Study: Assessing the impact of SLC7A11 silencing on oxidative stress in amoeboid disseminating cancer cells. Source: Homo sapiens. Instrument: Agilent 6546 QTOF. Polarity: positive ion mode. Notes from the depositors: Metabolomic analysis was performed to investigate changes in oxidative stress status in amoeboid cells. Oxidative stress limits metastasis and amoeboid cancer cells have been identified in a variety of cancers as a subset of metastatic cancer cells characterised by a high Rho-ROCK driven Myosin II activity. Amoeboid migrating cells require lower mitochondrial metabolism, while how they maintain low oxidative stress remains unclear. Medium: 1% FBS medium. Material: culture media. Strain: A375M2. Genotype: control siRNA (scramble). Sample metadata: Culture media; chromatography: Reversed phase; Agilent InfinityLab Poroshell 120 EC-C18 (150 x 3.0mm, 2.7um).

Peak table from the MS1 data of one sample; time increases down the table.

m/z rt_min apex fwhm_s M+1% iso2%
339.123 7.64 1.4e4 9 - -
294.066 7.64 1.3e4 10 - -
1510.391 7.64 1.2e4 9 - -
109.051 7.64 1.1e4 9 - -
367.064 7.64 9.3e3 10 - -
136.038 7.64 7.4e3 10 - -
402.151 7.64 7.2e3 10 - -
493.100 7.64 6.1e3 10 - -
349.053 7.64 6.0e3 8 - -
435.131 7.64 6.0e3 4 - -
472.109 7.66 1.9e4 9 - -
272.122 7.66 1.5e4 13 - -
725.198 7.66 1.3e4 7 - -
199.070 7.66 1.0e4 15 - -
108.043 7.66 9.7e3 12 - -
233.057 7.66 9.7e3 12 - -
363.603 7.66 9.2e3 10 - -
182.060 7.66 7.7e3 5 - -
153.064 7.66 6.7e3 10 - -
100.059 7.66 6.1e3 10 - -
958.118 7.68 4.4e4 7 33 21
351.200 7.68 3.4e4 6 21 -
324.153 7.68 3.1e4 5 20 -
136.074 7.68 1.3e4 23 - -
269.563 7.68 1.3e4 10 - -
272.158 7.68 1.2e4 5 - -
367.122 7.68 1.1e4 7 - -
418.223 7.68 1.0e4 7 - -
327.060 7.68 9.6e3 12 - -
302.074 7.68 8.5e3 10 - -
223.067 7.68 6.2e3 4 - -
110.023 7.68 6.2e3 10 - -
200.090 7.69 3.7e4 10 - -
289.077 7.69 3.0e4 4 - -
330.163 7.69 2.7e4 5 - -
942.149 7.69 2.4e4 8 38 34
227.137 7.69 1.6e4 10 - -
788.171 7.69 1.5e4 6 29 -
498.535 7.69 1.4e4 5 34 -
273.142 7.69 1.4e4 10 - -
765.189 7.69 1.3e4 13 - -
980.096 7.69 1.2e4 5 38 -
653.113 7.69 1.1e4 11 - -
964.132 7.69 1.1e4 5 - -
383.592 7.69 1.1e4 12 - -
1134.079 7.69 1.1e4 6 - -
410.554 7.69 9.4e3 6 - -
807.382 7.69 8.2e3 4 - -
211.142 7.69 7.5e3 7 - -
996.063 7.69 7.3e3 6 - -
352.563 7.69 7.1e3 11 - -
633.206 7.69 7.0e3 22 - -
267.094 7.69 6.7e3 5 - -
279.099 7.71 3.2e4 5 - -
294.104 7.71 3.1e4 6 14 -
411.184 7.71 3.1e4 6 20 -
150.057 7.71 2.4e4 5 - -
155.080 7.71 2.4e4 8 - -
257.054 7.71 2.2e4 5 - -
352.145 7.71 1.8e4 5 - -
305.082 7.71 1.2e4 5 - -
104.052 7.71 1.1e4 4 - -
188.090 7.71 1.0e4 4 - -
133.031 7.71 1.0e4 5 - -
389.104 7.71 9.5e3 5 - -
216.067 7.71 8.9e3 4 - -
358.195 7.71 8.1e3 4 - -
144.064 7.71 8.0e3 8 - -
367.146 7.71 7.8e3 8 - -
611.168 7.71 7.6e3 4 - -
315.141 7.71 6.6e3 4 - -
1156.057 7.71 6.2e3 5 - -
295.125 7.73 2.9e4 6 16 -
452.134 7.73 2.4e4 6 - -
168.064 7.73 8.9e3 11 - -
374.902 7.73 8.2e3 5 - -
456.105 7.73 7.9e3 4 - -
361.107 7.73 6.9e3 6 - -
301.081 7.73 6.3e3 5 - -
122.059 7.73 5.9e3 9 - -
277.077 7.74 4.1e4 7 12 -
176.970 7.74 3.1e4 8 - -
167.080 7.74 2.4e4 11 - -
426.101 7.74 2.0e4 5 - -
116.940 7.74 1.9e4 6 - -
384.112 7.74 1.9e4 5 19 -
428.826 7.74 1.5e4 6 - -
302.193 7.74 1.3e4 5 - -
168.087 7.74 1.2e4 5 - -
180.928 7.74 1.1e4 6 - -
199.053 7.74 1.1e4 7 - -
153.101 7.74 9.5e3 10 - -
252.070 7.74 8.8e3 4 - -
671.192 7.74 8.8e3 5 - -
198.072 7.74 8.6e3 4 - -
313.136 7.74 8.3e3 4 - -
293.042 7.74 7.7e3 7 - -
273.057 7.76 3.8e4 5 16 -
142.085 7.76 3.6e4 10 - -
390.879 7.76 3.2e4 8 - -
